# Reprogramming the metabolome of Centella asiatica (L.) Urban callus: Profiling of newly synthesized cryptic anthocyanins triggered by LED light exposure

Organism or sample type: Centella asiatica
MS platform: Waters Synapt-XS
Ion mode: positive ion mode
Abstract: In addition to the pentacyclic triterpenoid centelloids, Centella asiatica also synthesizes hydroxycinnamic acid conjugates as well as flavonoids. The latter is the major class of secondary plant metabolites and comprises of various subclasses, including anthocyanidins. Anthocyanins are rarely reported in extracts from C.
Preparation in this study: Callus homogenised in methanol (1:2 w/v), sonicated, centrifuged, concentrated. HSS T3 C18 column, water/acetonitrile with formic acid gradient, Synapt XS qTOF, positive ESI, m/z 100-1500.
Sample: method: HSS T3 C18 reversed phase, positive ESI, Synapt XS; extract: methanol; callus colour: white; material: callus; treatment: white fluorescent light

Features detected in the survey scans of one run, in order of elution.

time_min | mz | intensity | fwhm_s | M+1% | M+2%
11.67 | 187.142 | 3.1e2 | 2 | - | -
11.67 | 359.272 | 2.3e2 | 8 | - | -
11.67 | 229.165 | 2.0e2 | 5 | - | -
11.70 | 309.232 | 1.9e2 | 3 | - | -
11.71 | 248.193 | 2.2e2 | 5 | - | -
11.73 | 354.320 | 3.3e2 | 3 | - | -
11.73 | 280.123 | 2.9e2 | 5 | - | -
11.73 | 187.142 | 2.7e2 | 5 | - | -
11.73 | 843.479 | 2.6e2 | 3 | - | -
11.74 | 354.316 | 3.6e2 | 3 | - | -
11.75 | 224.148 | 2.7e2 | 2 | - | -
11.75 | 359.265 | 1.9e2 | 4 | - | -
11.76 | 528.307 | 2.0e2 | 2 | - | -
11.78 | 200.007 | 1.9e2 | 7 | - | -
11.79 | 359.277 | 2.7e2 | 4 | - | -
11.80 | 342.130 | 2.1e2 | 3 | - | -
11.81 | 174.143 | 2.8e2 | 24 | - | -
11.81 | 229.165 | 2.6e2 | 2 | - | -
11.81 | 325.138 | 2.1e2 | 1 | - | -
11.82 | 359.269 | 2.8e2 | 2 | - | -
11.82 | 194.136 | 2.6e2 | 5 | - | -
11.83 | 248.192 | 2.2e2 | 3 | - | -
11.84 | 535.164 | 2.1e2 | 2 | - | -
11.86 | 266.199 | 2.6e2 | 2 | - | -
11.87 | 290.115 | 2.4e2 | 2 | - | -
11.90 | 248.191 | 2.1e2 | 5 | - | -
11.91 | 187.144 | 3.2e2 | 10 | - | -
11.91 | 224.149 | 3.4e2 | 13 | - | -
11.91 | 359.274 | 2.6e2 | 5 | - | -
11.91 | 359.269 | 2.5e2 | 2 | - | -
11.91 | 280.128 | 2.2e2 | 2 | - | -
11.92 | 354.319 | 3.4e2 | 3 | - | -
11.92 | 469.280 | 3.9e2 | 3 | - | -
11.92 | 229.162 | 2.2e2 | 7 | - | -
11.94 | 342.255 | 2.1e2 | 3 | - | -
11.94 | 187.147 | 2.4e2 | 1 | - | -
11.94 | 174.147 | 2.1e2 | 5 | - | -
11.98 | 354.314 | 3.5e2 | 5 | - | -
12.00 | 194.136 | 2.6e2 | 5 | - | -
12.00 | 170.111 | 2.0e2 | 4 | - | -
